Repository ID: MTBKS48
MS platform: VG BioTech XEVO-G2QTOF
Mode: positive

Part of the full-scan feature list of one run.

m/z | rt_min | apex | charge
163.114 | 5.42 | 4.0e2 | -
139.987 | 5.42 | 3.4e2 | -
421.192 | 5.42 | 4.5e2 | -
189.090 | 5.42 | 3.8e2 | -
581.173 | 5.43 | 5.3e2 | 1
192.146 | 5.43 | 5.2e2 | -
133.103 | 5.43 | 8.8e2 | -
111.020 | 5.43 | 6.7e2 | 1
335.059 | 5.43 | 4.1e2 | -
113.962 | 5.43 | 3.2e2 | -
507.182 | 5.43 | 3.2e2 | 1
133.101 | 5.44 | 7.9e2 | -
163.113 | 5.44 | 4.9e2 | -
179.107 | 5.44 | 8.8e2 | -
481.207 | 5.44 | 3.8e2 | -
169.977 | 5.44 | 6.6e2 | -
596.117 | 5.44 | 5.3e2 | -
693.279 | 5.44 | 3.3e2 | -
139.988 | 5.44 | 3.1e2 | -
130.966 | 5.44 | 5.8e2 | -
421.185 | 5.44 | 7.6e2 | -
403.181 | 5.45 | 4.3e2 | -
182.986 | 5.45 | 3.9e2 | -
186.957 | 5.45 | 9.2e2 | -
154.992 | 5.45 | 5.2e2 | -
421.195 | 5.45 | 5.1e2 | -
192.146 | 5.46 | 4.3e2 | -
137.097 | 5.46 | 3.3e2 | -
581.161 | 5.46 | 4.2e2 | -
421.185 | 5.46 | 7.0e2 | 1
328.211 | 5.47 | 5.8e2 | -
182.981 | 5.48 | 3.8e2 | -
110.021 | 5.48 | 3.7e2 | -
328.210 | 5.49 | 4.7e2 | -
112.018 | 5.50 | 3.3e2 | -
328.208 | 5.51 | 3.8e2 | -
207.139 | 5.51 | 3.8e2 | -
225.149 | 5.52 | 4.8e2 | -
169.978 | 5.53 | 7.0e2 | -
207.136 | 5.53 | 4.2e2 | -
111.021 | 5.56 | 7.0e2 | -
154.990 | 5.56 | 4.2e2 | -
182.985 | 5.57 | 4.2e2 | -
186.961 | 5.57 | 3.9e2 | -
154.992 | 5.58 | 5.7e2 | -
128.951 | 5.59 | 6.4e2 | -
171.990 | 5.59 | 3.2e2 | -
169.980 | 5.59 | 5.8e2 | -
186.955 | 5.59 | 7.7e2 | -
130.967 | 5.59 | 5.9e2 | -
110.020 | 5.60 | 5.5e2 | -
112.017 | 5.61 | 3.1e2 | -
111.020 | 5.62 | 7.5e2 | -
130.965 | 5.62 | 4.6e2 | -
191.141 | 5.62 | 4.2e2 | -
160.077 | 5.62 | 3.3e2 | -
191.144 | 5.63 | 4.4e2 | -
663.270 | 5.63 | 3.6e2 | -
182.983 | 5.64 | 5.2e2 | -
169.976 | 5.64 | 5.2e2 | -
663.264 | 5.65 | 6.5e2 | -
112.020 | 5.66 | 3.9e2 | -
128.950 | 5.66 | 5.3e2 | -
110.022 | 5.66 | 3.6e2 | -
540.196 | 5.66 | 5.7e2 | -
648.277 | 5.67 | 5.1e2 | -
110.020 | 5.67 | 7.7e2 | -
647.266 | 5.68 | 6.2e2 | -
601.272 | 5.68 | 4.6e2 | -
171.995 | 5.68 | 3.4e2 | -
601.262 | 5.68 | 6.5e2 | -
128.952 | 5.68 | 3.8e2 | -
182.985 | 5.68 | 6.3e2 | -
112.017 | 5.69 | 3.8e2 | -
130.971 | 5.70 | 4.2e2 | -
130.967 | 5.71 | 6.5e2 | -
181.123 | 5.71 | 5.8e2 | -
182.988 | 5.72 | 3.6e2 | -
169.977 | 5.72 | 8.2e2 | -
169.981 | 5.75 | 7.2e2 | -
110.019 | 5.75 | 5.4e2 | -
188.201 | 5.76 | 5.4e2 | -
111.022 | 5.76 | 5.1e2 | -
206.067 | 5.76 | 3.2e2 | -
112.018 | 5.77 | 3.4e2 | -
110.021 | 5.81 | 4.7e2 | -
112.018 | 5.82 | 4.0e2 | -
169.976 | 5.83 | 6.0e2 | -
182.986 | 5.83 | 4.5e2 | -
186.958 | 5.84 | 7.1e2 | -
112.017 | 5.85 | 3.5e2 | -
128.951 | 5.86 | 5.5e2 | -
130.971 | 5.87 | 3.1e2 | -
110.019 | 5.88 | 5.2e2 | -
186.957 | 5.88 | 8.0e2 | -
169.978 | 5.88 | 7.6e2 | -
112.018 | 5.89 | 3.4e2 | -
233.192 | 5.89 | 6.3e2 | -
154.989 | 5.92 | 4.8e2 | -
128.953 | 5.92 | 3.7e2 | -
